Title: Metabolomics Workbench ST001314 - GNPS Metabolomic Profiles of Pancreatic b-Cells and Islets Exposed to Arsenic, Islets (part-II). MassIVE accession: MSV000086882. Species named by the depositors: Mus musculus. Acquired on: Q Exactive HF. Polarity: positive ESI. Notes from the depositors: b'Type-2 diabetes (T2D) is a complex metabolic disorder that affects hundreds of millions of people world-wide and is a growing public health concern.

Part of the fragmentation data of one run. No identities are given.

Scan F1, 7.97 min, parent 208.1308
mz_values = [84.960,98.987,102.970,144.990,163.001,177.008,181.010,208.131]
intensity_values = [100,6,15,12,35,5,5,31]

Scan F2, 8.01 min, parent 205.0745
mz_values = [164.040,165.043,166.035]
intensity_values = [35,100,14]

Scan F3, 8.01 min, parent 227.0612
mz_values = [84.960,90.977,102.970,130.908,134.958,158.963,167.104,168.925,182.990,184.976,185.977,186.022,186.937,195.103,203.939,209.117,212.963,213.003,213.045,222.791]
intensity_values = [51,100,7,8,7,12,6,14,24,10,5,10,13,6,18,7,12,14,8,7]

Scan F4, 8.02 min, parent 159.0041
mz_values = [80.945,88.021,96.937,98.958,103.940,105.033,113.019,114.948,115.015,115.054,116.053,116.965,119.018,119.032,121.950,127.034,129.030,130.982,131.953,132.958,132.978,133.025,133.064,144.998,146.973,146.993,147.019,147.041]
intensity_values = [6,6,27,4,6,21,14,18,100,4,5,13,7,6,5,43,89,9,5,29,5,22,23,6,18,37,13,6]

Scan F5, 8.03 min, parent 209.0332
mz_values = [84.960,98.986,102.970,120.980,144.991,163.001,167.040,168.038,177.007,181.007]
intensity_values = [100,6,16,5,13,37,11,24,6,5]

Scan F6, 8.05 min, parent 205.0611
mz_values = [164.040,165.043,166.035]
intensity_values = [39,100,13]

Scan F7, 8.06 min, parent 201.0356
mz_values = [76.933,90.949,93.936,94.943,106.943,108.959,113.071,114.055,116.965,122.938,122.974,124.953,130.982,132.901,136.953,140.949,144.013,144.997,152.948,154.965,159.013,159.043,168.980,172.947,172.979,173.028,186.964,187.019]
intensity_values = [5,6,10,5,50,65,5,7,7,5,5,13,12,7,13,5,28,34,5,77,100,5,5,5,13,8,6,86]

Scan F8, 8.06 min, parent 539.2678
mz_values = [59.914,59.922,481.261,482.268,539.267]
intensity_values = [3,1,23,2,100]

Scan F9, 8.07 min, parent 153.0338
mz_values = [56.965,70.980,84.960,88.952,102.970,104.948,106.963,111.023,116.986,125.039,139.017]
intensity_values = [4,6,100,33,11,5,9,14,4,9,4]

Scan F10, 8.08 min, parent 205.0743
mz_values = [164.039,165.043,166.035]
intensity_values = [41,100,13]

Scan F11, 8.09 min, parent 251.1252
mz_values = [98.984,163.109,174.955,188.969,189.125,192.964,204.965,205.012,205.121,206.979,207.980,218.980,219.100,220.996,222.976,233.115,236.991,237.991,251.126]
intensity_values = [10,11,5,26,4,10,6,9,5,70,5,27,3,7,4,6,44,5,100]

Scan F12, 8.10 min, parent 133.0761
mz_values = [56.942,68.982,72.937,74.953,86.953,86.993,88.022,88.076,88.968,90.947,91.024,101.008,102.949,104.963,105.003,108.960,118.942,119.019,119.037,120.019,122.974,133.076]
intensity_values = [18,21,9,11,4,22,3,11,7,18,5,8,5,26,12,3,9,29,4,3,5,100]

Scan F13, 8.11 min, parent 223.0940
mz_values = [84.960,90.947,102.971,105.934,127.957,144.983,145.967,149.022,149.960,162.994,163.027,163.977,165.955,167.969,177.965,177.993,181.990,191.025,191.979,195.978,205.081,208.954,223.092]
intensity_values = [17,6,3,4,3,3,12,5,7,8,6,10,2,4,19,3,3,4,4,5,3,2,100]

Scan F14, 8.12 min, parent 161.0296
mz_values = [80.945,88.021,96.937,103.939,113.019,114.948,115.014,116.966,119.019,119.032,121.951,127.034,128.964,129.030,130.981,132.959,132.977,133.025,133.062,144.998,146.973,146.993,147.018,147.041,159.013]
intensity_values = [6,7,26,7,16,19,100,13,8,5,4,44,4,91,7,24,5,20,8,5,18,34,12,11,51]

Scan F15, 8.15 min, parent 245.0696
mz_values = [55.935,84.960,90.977,157.097,167.918,168.925,183.912,183.949,185.928,186.936,198.986,199.028,199.943,201.922,203.938,212.947,213.048,213.959,217.035,217.954,219.932,230.964,231.053,231.969]
intensity_values = [4,13,4,14,4,7,100,5,12,7,14,7,31,50,23,10,12,28,7,60,12,4,43,31]

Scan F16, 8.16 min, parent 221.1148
mz_values = [84.960,90.977,102.970,106.086,161.012,174.994,175.028,180.036,189.007,189.044,192.998,206.931,206.972,207.012,207.054,217.107,221.115]
intensity_values = [23,85,4,24,4,5,6,11,6,4,7,5,5,12,5,9,100]

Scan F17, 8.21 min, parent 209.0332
mz_values = [84.960,98.987,102.970,144.990,163.000,177.011,177.088,181.007]
intensity_values = [100,7,16,12,35,5,7,5]

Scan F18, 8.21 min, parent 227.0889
mz_values = [84.960,90.977,130.906,131.046,131.905,134.958,134.996,158.963,159.014,165.951,168.924,168.975,180.964,181.082,182.989,183.910,184.974,185.925,186.933,195.097,198.953,203.937,209.116,212.961,213.004,227.086]
intensity_values = [21,36,3,2,2,4,2,5,2,2,7,3,4,3,7,4,3,3,6,8,3,11,3,7,5,100]

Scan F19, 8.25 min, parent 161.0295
mz_values = [80.945,88.022,92.949,96.938,98.958,103.940,113.019,114.949,115.015,116.966,119.018,119.031,127.035,129.030,130.982,132.959,132.978,133.025,133.064,144.998,146.973,146.994,147.019,147.041,159.013]
intensity_values = [6,6,4,24,4,6,16,19,100,13,6,6,43,90,6,26,5,21,9,5,16,34,12,9,47]

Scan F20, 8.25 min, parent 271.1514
mz_values = [56.965,84.960,108.887,185.046,196.963,197.012,197.080,197.115,200.917,201.916,211.063,212.901,219.926,224.965,228.914,229.076,230.907,239.058,242.911,253.077,256.905,257.070,257.904,271.155]
intensity_values = [2,15,2,2,2,3,2,2,4,5,12,2,3,3,3,2,3,14,4,3,6,4,11,100]

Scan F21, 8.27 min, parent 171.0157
mz_values = [72.045,78.950,88.953,89.071,112.966,114.971,115.970,128.986,129.986,143.002,155.002,157.018,158.017]
intensity_values = [5,5,23,9,10,11,5,13,6,9,7,100,48]

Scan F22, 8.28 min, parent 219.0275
mz_values = [84.959,175.001,187.001,190.995,205.012]
intensity_values = [4,15,16,18,100]

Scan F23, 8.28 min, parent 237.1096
mz_values = [84.959,90.976,123.041,162.999,174.953,178.946,188.967,190.948,190.995,192.926,192.964,193.963,204.963,205.009,206.980,208.959,218.981,222.975,223.025,223.977,237.107]
intensity_values = [7,7,45,7,24,6,6,8,22,4,71,7,33,15,20,21,11,100,4,10,99]

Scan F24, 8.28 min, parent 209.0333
mz_values = [84.960,98.987,102.970,144.991,162.999,177.010,177.089]
intensity_values = [100,8,15,14,32,5,24]

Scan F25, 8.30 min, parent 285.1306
mz_values = [84.960,102.970,123.041,137.057,139.037,155.001,155.038,173.013,197.078,201.044,225.080,238.945,242.930,243.094,253.073,256.884,260.942,271.086,285.131]
intensity_values = [55,4,7,5,7,12,4,18,6,7,12,10,11,4,77,8,4,49,100]

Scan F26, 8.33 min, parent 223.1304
mz_values = [84.960,90.948,105.936,127.956,145.966,149.024,149.963,159.984,162.996,163.029,163.978,167.972,177.965,177.990,177.999,181.991,191.025,191.064,191.104,191.980,192.107,195.977,208.956,223.132]
intensity_values = [13,5,3,3,8,2,5,3,6,5,9,3,15,3,3,3,5,3,55,3,2,3,3,100]

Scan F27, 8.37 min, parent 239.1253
mz_values = [69.904,84.959,89.060,90.976,131.121,149.025,155.037,165.090,173.048,179.106,181.917,192.998,194.959,199.930,206.963,207.100,208.978,210.951,211.065,218.777,221.117,224.971,229.073,239.128]
intensity_values = [3,17,4,3,3,3,6,6,3,4,6,3,13,4,6,9,4,3,35,3,5,23,3,100]

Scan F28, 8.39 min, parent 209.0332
mz_values = [84.960,98.986,102.970,144.991,163.000,177.009,177.089,181.008]
intensity_values = [100,7,15,13,33,5,7,4]

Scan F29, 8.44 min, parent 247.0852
mz_values = [84.960,147.033,158.928,176.938,182.901,182.938,183.912,184.911,186.925,189.016,191.058,194.948,200.944,201.921,202.923,204.934,214.919,214.960,215.017,218.952,219.024,219.092,222.944,229.075,232.927,232.968,233.040,247.082]
intensity_values = [53,11,48,21,25,8,15,25,16,10,12,8,23,7,15,36,12,10,8,22,23,9,10,13,95,8,17,100]

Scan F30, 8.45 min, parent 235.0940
mz_values = [56.965,57.070,84.959,100.991,119.000,145.017,163.028,172.958,179.106,181.036,188.967,189.008,189.043,190.970,191.966,203.021,207.054,220.982,221.070,221.978,225.064,235.092]
intensity_values = [4,4,8,8,9,7,27,3,6,3,3,3,22,6,4,3,65,13,3,6,4,100]

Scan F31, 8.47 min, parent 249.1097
mz_values = [84.959,161.093,169.957,174.901,186.973,188.964,189.004,190.970,191.067,192.911,202.896,203.022,203.103,204.985,205.983,216.947,216.988,217.984,220.904,221.030,231.097,234.953,234.998,235.090,235.995,249.108]
intensity_values = [6,6,2,3,3,2,2,2,9,2,4,8,17,13,7,2,4,2,11,5,6,9,7,4,5,100]

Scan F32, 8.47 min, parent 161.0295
mz_values = [80.945,88.021,96.938,105.003,113.019,114.949,115.015,116.966,117.070,118.957,119.018,119.032,121.950,127.034,129.030,130.982,132.958,133.025,133.065,144.998,146.973,146.993,147.018,147.041,159.013]
intensity_values = [5,6,22,4,12,15,100,12,4,4,8,4,4,39,87,7,25,19,5,5,19,28,12,7,41]

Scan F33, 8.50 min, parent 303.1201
mz_values = [81.050,84.960,179.985,200.913,212.901,228.910,230.910,242.926,256.895,257.889,258.097,260.931,270.917,271.911,274.908,288.865,288.928,289.916,303.116]
intensity_values = [2,12,3,4,5,4,3,13,9,2,5,12,12,4,5,3,39,3,100]

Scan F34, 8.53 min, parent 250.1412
mz_values = [84.960,98.984,158.929,174.955,187.973,188.969,192.965,204.967,205.012,205.984,206.979,208.955,217.985,218.980,220.996,222.978,232.928,235.995,236.990,250.142]
intensity_values = [5,14,3,6,4,27,9,5,8,16,74,3,5,30,7,5,4,10,52,100]

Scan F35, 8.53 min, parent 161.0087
mz_values = [80.945,88.021,96.938,103.940,113.019,114.949,115.014,116.965,119.018,119.032,127.035,129.030,130.981,132.958,133.025,133.066,144.998,146.973,146.994,147.020,147.041,159.013,161.011]
intensity_values = [5,5,23,5,15,15,100,9,7,5,41,90,6,26,20,6,4,17,28,11,9,38,5]

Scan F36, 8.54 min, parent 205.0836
mz_values = [84.959,96.962,127.955,140.952,144.992,145.966,158.964,159.945,163.032,163.978,164.040,165.046,172.985,177.957,190.996,191.970,205.080]
intensity_values = [3,3,3,2,2,6,3,3,11,3,49,4,3,8,17,7,100]

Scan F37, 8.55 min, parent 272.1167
mz_values = [202.912,240.090,257.903,258.101,258.899,272.117]
intensity_values = [6,25,6,100,9,9]

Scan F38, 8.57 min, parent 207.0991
mz_values = [56.966,59.050,73.065,84.960,98.960,100.992,119.002,128.958,128.986,142.951,146.968,146.997,160.961,161.097,163.976,164.979,165.008,165.048,166.034,175.028,178.957,179.959,183.020,189.128,190.035,192.975,193.004,207.102]
intensity_values = [4,7,33,31,24,6,4,6,4,10,14,9,23,4,4,15,15,50,28,8,28,6,7,5,4,21,14,100]

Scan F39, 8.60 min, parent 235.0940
mz_values = [56.965,84.959,100.990,119.000,145.015,163.028,165.047,179.104,181.038,189.043,190.970,191.968,202.968,203.023,204.983,207.054,208.056,220.980,221.980,222.991,225.063]
intensity_values = [6,15,13,14,14,42,7,9,7,44,10,6,6,4,4,100,4,17,8,4,5]

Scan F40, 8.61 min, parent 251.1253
mz_values = [59.049,84.960,98.984,123.041,163.074,174.955,188.969,191.106,192.964,204.966,205.014,206.980,207.980,218.980,220.996,222.976,232.929,236.991,237.992,251.127]
intensity_values = [5,5,14,11,5,6,36,6,12,7,12,100,8,35,8,7,4,65,5,54]

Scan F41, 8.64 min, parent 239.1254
mz_values = [84.960,123.042,165.088,194.962,208.131,224.971,239.129]
intensity_values = [5,4,29,7,100,15,65]

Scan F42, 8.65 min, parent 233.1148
mz_values = [63.000,84.960,109.005,136.930,154.941,156.992,158.928,170.998,172.951,173.013,175.001,182.903,186.965,186.999,187.031,189.017,190.960,191.026,201.019,204.969,205.009,218.953,219.028,233.114]
intensity_values = [3,6,9,3,2,3,3,8,7,3,10,3,2,5,4,20,3,3,9,4,23,3,55,100]

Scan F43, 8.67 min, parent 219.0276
mz_values = [55.054,84.960,165.048,175.002,177.047,187.000,190.994,203.144,205.011,219.028]
intensity_values = [4,6,75,18,16,15,17,4,100,8]

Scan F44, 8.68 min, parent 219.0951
mz_values = [84.960,156.991,165.048,175.002,177.048,187.000,190.995,205.011,219.095]
intensity_values = [1,1,16,3,3,3,3,18,100]

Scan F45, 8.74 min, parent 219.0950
mz_values = [84.960,156.991,165.048,175.001,177.048,187.000,190.995,205.011,219.095]
intensity_values = [3,2,17,7,3,6,7,44,100]

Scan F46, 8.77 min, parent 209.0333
mz_values = [84.960,98.987,102.970,117.000,144.990,162.999,177.009]
intensity_values = [100,7,13,4,13,30,5]

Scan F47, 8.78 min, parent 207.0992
mz_values = [73.065,84.960,98.959,100.991,119.002,128.957,128.985,142.950,146.967,146.996,160.962,161.012,162.985,163.977,164.978,165.007,166.036,174.992,177.956,178.957,179.953,183.019,190.033,191.971,192.966,193.002,193.973,207.103]
intensity_values = [27,34,25,9,4,6,5,13,22,9,30,8,4,4,13,19,17,6,9,28,7,5,5,4,25,14,6,100]

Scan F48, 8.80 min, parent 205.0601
mz_values = [83.930,84.960,96.963,102.948,127.956,140.953,144.993,145.966,158.963,159.013,159.947,163.003,163.034,163.977,164.040,165.045,172.985,176.981,177.956,190.996,191.971]
intensity_values = [5,12,12,5,8,7,5,21,14,8,6,9,10,19,100,5,8,5,39,68,34]

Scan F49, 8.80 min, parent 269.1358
mz_values = [84.960,123.042,176.892,181.083,192.966,204.892,205.005,206.983,222.900,222.972,223.014,224.015,224.992,228.907,237.030,237.107,240.913,240.970,241.023,241.075,242.025,242.954,243.005,251.009,254.978,255.036,256.959,269.137]
intensity_values = [4,2,1,1,2,2,3,4,4,3,28,2,10,2,7,2,6,2,26,2,2,1,4,16,1,4,3,100]

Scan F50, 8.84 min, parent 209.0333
mz_values = [84.960,98.987,102.970,144.991,162.999,177.009,181.006]
intensity_values = [100,6,15,13,34,5,4]

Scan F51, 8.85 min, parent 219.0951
mz_values = [84.960,165.048,175.001,177.049,186.999,190.995,205.012,219.095]
intensity_values = [1,17,3,3,4,4,21,100]
